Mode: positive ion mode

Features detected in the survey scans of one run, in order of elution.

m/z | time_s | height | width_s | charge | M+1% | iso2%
280.097 | 211 | 6.5e3 | 2 | - | - | -
100.112 | 211 | 5.2e3 | 2 | - | - | -
204.890 | 211 | 2.0e3 | 3 | - | - | -
81.521 | 211 | 1.4e4 | 84 | - | - | -
241.976 | 211 | 2.9e3 | 15 | - | - | -
112.006 | 211 | 2.4e3 | 68 | - | - | -
339.069 | 211 | 2.1e3 | 31 | - | - | -
239.966 | 212 | 8.3e3 | 23 | - | - | -
599.379 | 212 | 2.1e3 | 2 | - | - | -
549.243 | 212 | 3.8e3 | 2 | - | - | -
294.098 | 212 | 2.6e3 | 2 | - | - | -
587.200 | 212 | 2.1e3 | 2 | - | - | -
303.106 | 212 | 4.6e3 | 2 | - | - | -
566.266 | 212 | 2.2e3 | 2 | - | - | -
171.149 | 213 | 1.1e4 | 2 | - | - | -
712.048 | 213 | 8.3e3 | 3 | 3 | 133 | -
256.954 | 213 | 3.3e3 | 35 | - | - | -
174.183 | 213 | 2.0e3 | 2 | - | - | -
712.054 | 214 | 9.7e3 | 3 | 3 | 114 | -
678.571 | 214 | 4.3e3 | 2 | - | - | -
678.779 | 214 | 4.2e3 | 2 | - | - | -
847.965 | 214 | 3.2e3 | 3 | 2 | 57 | -
678.772 | 214 | 3.9e3 | 3 | - | - | -
678.974 | 214 | 3.0e3 | 3 | - | - | -
648.764 | 214 | 2.3e3 | 2 | - | - | -
126.989 | 214 | 4.6e3 | 13 | - | - | -
678.376 | 214 | 2.5e3 | 3 | - | - | -
245.914 | 214 | 2.2e3 | 3 | - | - | -
779.398 | 214 | 3.0e3 | 2 | 3 | 110 | -
239.966 | 215 | 8.5e3 | 4 | - | - | -
199.188 | 215 | 4.2e3 | 29 | - | - | -
209.201 | 215 | 2.9e3 | 3 | - | - | -
169.976 | 215 | 2.3e3 | 68 | - | - | -
782.560 | 215 | 2.1e3 | 7 | - | - | -
643.403 | 215 | 2.0e3 | 2 | - | - | -
620.116 | 215 | 5.8e3 | 2 | - | - | -
257.975 | 215 | 4.2e3 | 6 | - | - | -
219.899 | 215 | 2.3e3 | 3 | - | - | -
706.872 | 216 | 5.2e3 | 2 | 2 | 73 | -
620.316 | 216 | 4.7e3 | 3 | - | - | -
619.912 | 216 | 3.7e3 | 2 | - | - | -
774.641 | 216 | 3.6e3 | 3 | 2 | 140 | -
695.881 | 216 | 1.1e4 | 2 | 2 | 72 | -
476.906 | 216 | 7.3e3 | 2 | 3 | 68 | -
774.888 | 216 | 6.1e3 | 3 | 2 | 58 | -
714.857 | 216 | 4.8e3 | 2 | 2 | 83 | -
620.518 | 216 | 3.6e3 | 3 | - | - | -
613.343 | 216 | 3.6e3 | 2 | 2 | 69 | -
236.168 | 216 | 5.4e3 | 4 | - | - | -
56.966 | 216 | 2.7e3 | 116 | - | - | -
620.720 | 216 | 2.1e3 | 2 | - | - | -
607.300 | 217 | 7.3e3 | 2 | 2 | 90 | -
809.398 | 217 | 4.3e3 | 3 | 3 | 126 | -
617.041 | 217 | 2.7e3 | 3 | 2 | 45 | -
607.552 | 217 | 8.5e3 | 3 | 2 | 39 | -
295.048 | 217 | 4.5e3 | 2 | - | - | -
616.789 | 217 | 2.6e3 | 2 | 2 | 97 | -
149.059 | 217 | 1.3e4 | 2 | - | - | -
199.129 | 217 | 5.8e3 | 2 | - | - | -
217.104 | 217 | 5.3e3 | 4 | - | - | -
219.896 | 217 | 2.5e3 | 28 | - | - | -
687.431 | 217 | 2.1e3 | 2 | - | - | -
186.222 | 217 | 2.0e3 | 3 | - | - | -
652.067 | 218 | 3.5e3 | 2 | 2 | 60 | -
274.965 | 218 | 2.2e3 | 4 | - | - | -
525.052 | 218 | 1.4e4 | 2 | - | - | -
656.312 | 218 | 1.2e4 | 2 | - | - | -
525.255 | 218 | 9.8e3 | 2 | - | - | -
524.853 | 218 | 8.6e3 | 2 | - | - | -
525.454 | 218 | 5.5e3 | 3 | - | - | -
874.069 | 218 | 4.4e3 | 3 | 3 | 158 | -
869.088 | 218 | 4.0e3 | 3 | 3 | 92 | -
652.317 | 218 | 3.1e3 | 2 | - | - | -
517.465 | 218 | 2.6e3 | 3 | - | - | -
521.857 | 218 | 2.2e3 | 2 | - | - | -
517.262 | 218 | 2.1e3 | 2 | - | - | -
522.058 | 218 | 2.0e3 | 2 | - | - | -
874.079 | 218 | 4.1e3 | 3 | 3 | 167 | -
525.651 | 218 | 3.9e3 | 2 | - | - | -
312.151 | 218 | 3.8e3 | 3 | - | - | -
665.298 | 218 | 3.2e3 | 2 | 2 | 95 | -
249.918 | 218 | 2.3e3 | 7 | - | - | -
532.838 | 218 | 2.0e3 | 2 | - | - | -
655.807 | 219 | 9.3e3 | 3 | 1 | 34 | -
236.999 | 219 | 4.9e3 | 71 | - | - | -
229.139 | 219 | 2.6e3 | 4 | - | - | -
601.232 | 219 | 6.4e3 | 3 | - | - | -
245.917 | 219 | 2.3e3 | 3 | - | - | -
272.933 | 219 | 9.2e3 | 15 | - | - | -
257.979 | 219 | 4.3e3 | 4 | - | - | -
234.203 | 219 | 4.0e3 | 3 | - | - | -
331.203 | 219 | 2.1e3 | 2 | - | - | -
898.108 | 219 | 2.0e3 | 2 | - | - | -
282.903 | 220 | 3.0e3 | 3 | - | - | -
236.073 | 220 | 2.5e3 | 3 | - | - | -
171.992 | 220 | 2.2e3 | 100 | - | - | -
237.002 | 220 | 4.2e3 | 3 | - | - | -
82.014 | 220 | 5.3e3 | 120 | - | - | -
409.111 | 221 | 2.3e3 | 2 | - | - | -
508.328 | 221 | 2.2e3 | 1 | 3 | 74 | -
